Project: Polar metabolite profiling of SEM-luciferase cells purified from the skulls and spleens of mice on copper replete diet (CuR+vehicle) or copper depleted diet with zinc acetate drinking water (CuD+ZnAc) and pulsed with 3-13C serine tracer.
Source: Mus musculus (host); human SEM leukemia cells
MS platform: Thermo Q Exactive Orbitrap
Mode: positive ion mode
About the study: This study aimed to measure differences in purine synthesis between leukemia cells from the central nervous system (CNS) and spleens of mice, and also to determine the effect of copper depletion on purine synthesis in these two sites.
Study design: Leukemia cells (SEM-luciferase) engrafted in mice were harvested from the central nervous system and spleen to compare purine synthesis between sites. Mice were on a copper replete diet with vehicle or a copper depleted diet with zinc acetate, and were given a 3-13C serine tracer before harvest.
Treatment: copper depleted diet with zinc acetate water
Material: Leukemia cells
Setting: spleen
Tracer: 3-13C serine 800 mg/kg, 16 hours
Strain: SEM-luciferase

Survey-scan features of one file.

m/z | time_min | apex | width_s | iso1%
74.096 | 0.07 | 2.8e7 | 5 | -
71.939 | 0.19 | 1.1e6 | 25 | -
124.086 | 0.33 | 3.5e6 | 6 | 5
71.939 | 0.48 | 1.3e6 | 62 | -
74.096 | 0.60 | 1.9e7 | 8 | -
85.076 | 0.68 | 8.0e5 | 5 | -
74.096 | 0.70 | 2.0e7 | 15 | -
98.071 | 0.70 | 7.1e5 | 6 | -
124.086 | 0.74 | 4.9e6 | 8 | 6
85.076 | 0.85 | 8.1e5 | 5 | -
74.096 | 0.89 | 1.7e7 | 6 | -
124.086 | 0.95 | 6.6e6 | 5 | 7
98.071 | 0.95 | 1.2e6 | 5 | -
124.086 | 1.07 | 6.5e6 | 5 | -
112.086 | 1.07 | 1.3e6 | 5 | -
73.076 | 1.07 | 1.2e6 | 5 | -
98.071 | 1.07 | 1.0e6 | 5 | -
74.096 | 1.15 | 1.6e7 | 16 | -
74.096 | 1.17 | 1.6e7 | 4 | -
71.939 | 1.24 | 1.1e6 | 18 | -
124.086 | 1.26 | 4.3e6 | 18 | -
85.076 | 1.36 | 9.7e5 | 7 | -
112.086 | 1.38 | 2.4e6 | 5 | -
73.076 | 1.38 | 2.2e6 | 5 | -
98.071 | 1.38 | 8.4e5 | 7 | -
140.081 | 1.38 | 8.0e5 | 5 | -
128.953 | 1.57 | 4.4e6 | 89 | -
71.939 | 1.59 | 1.1e6 | 13 | -
98.071 | 1.59 | 1.1e6 | 4 | -
71.938 | 1.59 | 8.9e5 | 21 | -
812.513 | 1.71 | 1.9e6 | 17 | 51
790.530 | 1.71 | 1.7e6 | 17 | 43
788.514 | 1.71 | 1.4e6 | 18 | 48
836.514 | 1.71 | 1.2e6 | 15 | 54
909.518 | 1.71 | 1.0e6 | 17 | 51
887.535 | 1.71 | 9.4e5 | 12 | 46
904.562 | 1.73 | 4.3e6 | 16 | 53
627.500 | 1.73 | 1.4e6 | 18 | 48
85.076 | 1.73 | 8.3e5 | 6 | -
124.086 | 1.77 | 9.5e6 | 5 | -
750.510 | 1.77 | 1.0e6 | 24 | 45
742.504 | 1.77 | 7.8e5 | 23 | -
764.490 | 1.77 | 7.2e5 | 24 | 52
760.552 | 1.79 | 2.0e7 | 21 | 45
782.537 | 1.79 | 1.8e7 | 22 | 52
810.568 | 1.79 | 1.4e7 | 22 | 55
786.568 | 1.79 | 1.3e7 | 22 | 47
758.537 | 1.79 | 1.3e7 | 21 | 49
784.552 | 1.79 | 9.5e6 | 22 | 46
808.553 | 1.79 | 8.5e6 | 22 | 52
806.537 | 1.79 | 5.8e6 | 21 | 56
734.536 | 1.79 | 4.8e6 | 21 | 45
768.521 | 1.79 | 4.1e6 | 25 | 58
768.558 | 1.79 | 3.5e6 | 22 | 46
473.980 | 1.79 | 3.4e6 | 22 | 17
746.572 | 1.79 | 2.9e6 | 21 | 45
834.569 | 1.79 | 2.6e6 | 23 | 57
732.520 | 1.79 | 2.6e6 | 22 | 52
870.967 | 1.79 | 2.3e6 | 21 | -
832.553 | 1.79 | 2.3e6 | 20 | 48
794.573 | 1.79 | 2.1e6 | 22 | 51
752.526 | 1.79 | 2.0e6 | 25 | -
766.505 | 1.79 | 1.9e6 | 23 | 50
836.585 | 1.79 | 1.7e6 | 22 | 46
830.538 | 1.79 | 1.7e6 | 23 | 53
796.589 | 1.79 | 1.6e6 | 20 | 51
724.494 | 1.79 | 1.5e6 | 24 | 50
720.556 | 1.79 | 1.5e6 | 22 | 50
770.571 | 1.79 | 1.3e6 | 22 | 40
892.949 | 1.79 | 1.2e6 | 22 | -
740.489 | 1.79 | 1.1e6 | 24 | 48
813.652 | 1.79 | 1.1e6 | 22 | 47
674.253 | 1.79 | 8.3e5 | 10 | -
854.539 | 1.79 | 8.2e5 | 21 | 60
772.588 | 1.79 | 8.0e5 | 22 | 49
745.523 | 1.79 | 7.3e5 | 24 | -
744.557 | 1.81 | 2.0e6 | 21 | 48
858.571 | 1.81 | 7.9e5 | 23 | 56
239.123 | 1.82 | 1.9e6 | 20 | -
311.173 | 1.84 | 6.1e6 | 18 | 17
356.226 | 1.84 | 5.1e6 | 18 | 20
756.521 | 1.84 | 1.2e6 | 21 | 65
340.232 | 1.84 | 1.2e6 | 15 | -
380.172 | 1.84 | 1.0e6 | 11 | -
369.219 | 1.84 | 9.0e5 | 18 | -
528.377 | 1.84 | 8.0e5 | 18 | 32
505.381 | 1.84 | 7.3e5 | 20 | -
449.322 | 1.86 | 9.6e6 | 20 | 28
703.541 | 1.86 | 5.8e6 | 20 | 46
468.945 | 1.86 | 5.0e6 | 32 | 18
530.254 | 1.86 | 1.7e6 | 20 | 34
440.332 | 1.86 | 1.0e6 | 20 | 21
352.143 | 1.86 | 9.7e5 | 10 | -
484.355 | 1.86 | 9.1e5 | 20 | 33
746.534 | 1.86 | 8.2e5 | 24 | -
558.285 | 1.86 | 8.0e5 | 16 | -
336.296 | 1.86 | 7.9e5 | 24 | -
508.934 | 1.86 | 7.1e5 | 29 | -
393.266 | 1.88 | 1.9e7 | 20 | 21
421.294 | 1.88 | 1.3e7 | 20 | 24
376.240 | 1.88 | 9.4e6 | 20 | 22
434.287 | 1.88 | 3.4e6 | 20 | 25
744.520 | 1.88 | 1.4e6 | 25 | -
312.314 | 1.88 | 1.4e6 | 22 | -
557.161 | 1.88 | 1.4e6 | 21 | 28
477.350 | 1.88 | 1.2e6 | 21 | 37
396.310 | 1.88 | 9.9e5 | 20 | -
780.521 | 1.88 | 9.1e5 | 23 | -
770.531 | 1.88 | 8.1e5 | 25 | -
321.228 | 1.88 | 7.7e5 | 22 | -
352.289 | 1.88 | 7.4e5 | 20 | -
308.268 | 1.88 | 7.2e5 | 23 | -
442.011 | 1.90 | 8.3e6 | 21 | 19
470.039 | 1.90 | 6.1e6 | 6 | 19
446.966 | 1.90 | 5.3e6 | 21 | 20
498.070 | 1.90 | 1.2e6 | 13 | -
502.010 | 1.90 | 1.1e6 | 23 | 24
871.970 | 1.90 | 1.1e6 | 22 | 61
406.978 | 1.90 | 7.5e5 | 14 | -
524.338 | 1.96 | 1.4e6 | 21 | 36
753.530 | 1.96 | 9.5e5 | 25 | -
652.377 | 1.98 | 1.1e6 | 20 | -
266.068 | 1.98 | 8.4e5 | 17 | -
522.322 | 1.98 | 7.8e5 | 21 | 44
124.086 | 2.02 | 1.3e7 | 7 | -
496.310 | 2.02 | 1.9e6 | 22 | -
400.320 | 2.02 | 1.1e6 | 23 | 31
410.352 | 2.02 | 7.5e5 | 71 | -
358.184 | 2.04 | 5.7e6 | 22 | 25
264.071 | 2.04 | 2.7e6 | 17 | 16
564.325 | 2.04 | 1.7e6 | 18 | 35
608.350 | 2.04 | 1.3e6 | 18 | 29
366.281 | 2.04 | 9.2e5 | 28 | -
604.319 | 2.04 | 8.9e5 | 17 | 29
560.294 | 2.04 | 8.4e5 | 18 | -
648.346 | 2.04 | 7.3e5 | 20 | -
226.177 | 2.05 | 1.3e7 | 21 | 13
74.096 | 2.05 | 1.0e7 | 32 | -
244.185 | 2.05 | 9.8e6 | 18 | 14
289.239 | 2.05 | 3.8e6 | 17 | 16
459.041 | 2.05 | 3.5e6 | 13 | 22
360.164 | 2.05 | 2.4e6 | 21 | 19
302.232 | 2.05 | 2.0e6 | 20 | 14
520.299 | 2.05 | 1.7e6 | 20 | 28
266.165 | 2.05 | 1.4e6 | 17 | -
198.184 | 2.05 | 1.0e6 | 24 | -
315.111 | 2.05 | 1.0e6 | 20 | -
163.075 | 2.05 | 9.7e5 | 25 | -
332.135 | 2.05 | 8.5e5 | 21 | -
149.059 | 2.07 | 3.6e6 | 25 | 11
98.071 | 2.09 | 3.1e6 | 6 | -
85.076 | 2.09 | 1.6e6 | 12 | -
112.086 | 2.11 | 1.2e6 | 7 | -
124.086 | 2.13 | 1.9e7 | 8 | -
212.162 | 2.13 | 2.3e6 | 15 | -
372.292 | 2.13 | 1.2e6 | 20 | 24
209.152 | 2.13 | 9.1e5 | 35 | -
309.215 | 2.15 | 9.4e5 | 22 | -
344.263 | 2.15 | 8.5e5 | 17 | -
445.026 | 2.15 | 8.2e5 | 10 | -
476.277 | 2.17 | 1.8e6 | 17 | 26
230.170 | 2.17 | 1.2e6 | 15 | -
516.268 | 2.17 | 7.5e5 | 16 | -
251.179 | 2.19 | 2.3e6 | 17 | 13
388.235 | 2.19 | 2.2e6 | 13 | 16
344.212 | 2.19 | 2.1e6 | 13 | 14
432.255 | 2.19 | 2.1e6 | 16 | 19
222.028 | 2.19 | 1.9e6 | 10 | 12
343.279 | 2.19 | 1.6e6 | 16 | 22
198.148 | 2.19 | 1.1e6 | 13 | -
237.165 | 2.19 | 7.2e5 | 15 | -
216.193 | 2.21 | 9.1e5 | 14 | -
238.095 | 2.21 | 8.2e5 | 17 | -
300.190 | 2.23 | 1.5e6 | 17 | -
288.207 | 2.23 | 1.3e6 | 18 | -
283.165 | 2.23 | 1.1e6 | 16 | -
112.086 | 2.25 | 5.5e6 | 5 | -
73.076 | 2.25 | 3.5e6 | 5 | -
97.076 | 2.25 | 2.0e6 | 5 | -
101.070 | 2.25 | 1.8e6 | 5 | -
137.082 | 2.25 | 1.7e6 | 6 | -
140.081 | 2.25 | 1.5e6 | 5 | -
151.097 | 2.25 | 1.4e6 | 5 | -
154.097 | 2.25 | 1.2e6 | 6 | -
136.086 | 2.25 | 1.2e6 | 5 | -
165.113 | 2.25 | 1.1e6 | 5 | -
122.071 | 2.25 | 1.0e6 | 9 | -
163.097 | 2.25 | 9.8e5 | 7 | -
179.092 | 2.25 | 9.6e5 | 7 | -
220.116 | 2.25 | 7.7e5 | 7 | -
208.117 | 2.25 | 7.6e5 | 7 | -
155.092 | 2.25 | 7.4e5 | 9 | -
175.097 | 2.25 | 7.2e5 | 8 | -
193.108 | 2.25 | 7.2e5 | 7 | -
166.097 | 2.25 | 7.1e5 | 5 | -
239.062 | 2.27 | 6.0e6 | 13 | 11
498.070 | 2.27 | 1.5e6 | 6 | 25
193.143 | 2.27 | 8.2e5 | 13 | -
470.040 | 2.28 | 4.2e6 | 7 | -
431.011 | 2.28 | 1.1e6 | 17 | 21
